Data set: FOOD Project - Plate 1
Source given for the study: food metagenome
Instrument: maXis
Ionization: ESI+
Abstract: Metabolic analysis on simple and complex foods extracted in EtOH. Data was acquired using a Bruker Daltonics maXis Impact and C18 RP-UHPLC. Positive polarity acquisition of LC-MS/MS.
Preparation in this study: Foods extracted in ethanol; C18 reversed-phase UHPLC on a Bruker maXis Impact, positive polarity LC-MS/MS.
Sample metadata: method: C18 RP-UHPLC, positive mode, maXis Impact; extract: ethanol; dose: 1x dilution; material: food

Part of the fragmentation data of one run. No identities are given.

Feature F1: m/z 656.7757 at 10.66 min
# mass|relative abundance
115.074|370
117.087|858
157.117|500
175.130|583
186.118|432
313.191|344
342.211|393
361.210|446
371.232|343
389.241|760
395.251|398
409.255|428
419.254|463
424.262|700
431.269|340
433.265|362
438.277|393
447.284|999
453.278|431
467.302|360
477.291|728
482.299|393
505.318|809
535.326|487
563.363|573
593.371|565
621.402|754
651.414|404

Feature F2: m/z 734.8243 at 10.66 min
# mass|relative abundance
99.078|449
117.088|844
133.083|554
175.127|771
177.108|440
351.216|324
371.228|339
380.238|319
389.237|334
409.255|510
425.255|305
433.263|334
438.275|599
438.781|381
447.282|394
467.297|390
483.293|366
496.319|311
505.322|619
525.337|360
541.334|344
563.356|441
621.398|467
653.393|323
679.441|667
731.469|999
731.975|565
732.475|530

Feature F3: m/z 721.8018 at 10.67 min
# mass|relative abundance
89.057|29
115.073|31
117.089|55
133.081|30
175.128|26
177.107|28
375.222|24
389.239|26
409.254|32
410.246|28
432.262|24
447.278|40
461.777|30
467.293|33
475.291|26
496.315|32
519.318|26
563.356|37
621.401|30
667.403|28
679.448|37
708.190|27
709.450|24
718.945|56
719.201|89
719.453|57
719.699|52
721.801|999

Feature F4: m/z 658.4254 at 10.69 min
# mass|relative abundance
117.087|52
186.117|26
351.218|27
361.208|20
389.236|40
395.237|25
409.256|25
419.249|30
424.256|30
429.266|20
438.271|26
447.280|51
477.284|26
482.299|30
482.798|24
496.313|21
505.321|42
535.326|24
540.340|20
563.356|32
607.381|19
621.396|25
651.407|32
658.423|999

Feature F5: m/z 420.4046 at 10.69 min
# mass|relative abundance
109.097|41
146.977|38
151.131|59
168.133|190
321.129|64
332.323|142
333.324|40
360.355|40
365.096|45
402.396|36
403.396|37
420.406|999

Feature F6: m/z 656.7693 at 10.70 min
# mass|relative abundance
117.087|556
157.118|480
175.127|624
331.199|383
361.208|441
371.226|449
380.233|968
389.238|776
395.238|468
409.256|498
419.252|513
424.257|904
433.262|424
438.276|688
447.277|999
453.270|367
467.293|371
477.287|431
482.300|389
496.310|369
505.314|628
511.310|379
535.322|412
563.358|768
593.366|437
621.396|879
651.401|521
653.408|639

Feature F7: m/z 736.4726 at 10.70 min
# mass|relative abundance
117.086|52
133.081|45
157.098|34
173.091|31
175.127|58
186.118|35
331.199|40
363.187|32
380.229|61
389.237|52
409.254|60
425.251|50
438.272|56
447.278|62
454.266|41
467.295|53
483.290|32
496.317|57
505.318|50
512.311|35
541.323|55
563.358|66
570.345|32
599.373|31
621.393|66
679.438|67
734.467|45
736.471|999

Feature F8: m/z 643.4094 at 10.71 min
# mass|relative abundance
99.076|26
117.086|55
157.100|19
175.126|40
331.195|23
344.202|21
375.220|39
380.231|29
389.233|45
402.245|36
409.249|26
431.261|38
433.261|39
438.268|38
447.272|62
460.278|24
467.289|21
489.297|22
491.298|28
496.311|27
505.313|47
563.359|38
564.352|24
607.376|24
621.390|46
640.415|20
641.389|23
643.411|999

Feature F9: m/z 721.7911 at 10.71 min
# mass|relative abundance
117.087|56
133.080|32
151.080|30
157.115|31
175.125|44
186.116|25
380.234|35
389.234|40
403.234|35
409.252|54
432.252|30
435.239|37
438.270|41
439.261|28
447.276|44
461.273|46
467.286|31
490.297|34
496.307|30
505.316|45
519.306|31
563.351|49
621.386|51
679.432|48
718.937|35
719.450|31
719.696|31
721.792|999

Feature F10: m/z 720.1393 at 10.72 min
# mass|relative abundance
99.078|630
117.086|999
157.114|481
175.125|822
177.104|621
233.166|578
319.161|452
380.235|413
389.236|958
403.227|437
409.247|722
410.243|440
432.256|669
438.272|630
447.275|805
461.272|991
467.296|639
467.791|552
490.295|437
491.295|471
496.310|502
505.312|836
525.328|624
551.317|431
563.354|605
621.391|963
679.436|927
718.451|449

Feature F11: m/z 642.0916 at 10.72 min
# mass|relative abundance
99.076|325
117.087|367
175.127|404
186.115|308
351.210|312
375.216|327
380.230|347
389.235|599
402.243|354
409.248|394
409.754|286
431.262|394
433.258|425
447.273|563
460.291|305
467.287|285
491.297|392
505.313|959
549.340|345
563.353|297
607.379|433
621.388|522
622.390|315
638.646|898
638.895|999
639.142|628
639.414|601
639.931|404

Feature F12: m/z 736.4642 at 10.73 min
# mass|relative abundance
115.071|38
117.086|104
146.087|41
157.097|39
173.090|42
175.125|46
233.166|42
313.184|39
351.210|43
380.231|40
389.235|59
396.226|50
409.252|80
425.246|42
438.268|55
447.273|64
467.293|56
496.309|37
505.315|59
512.298|47
525.331|42
563.348|62
621.393|85
679.430|66
733.704|54
733.955|40
734.468|70
736.467|999
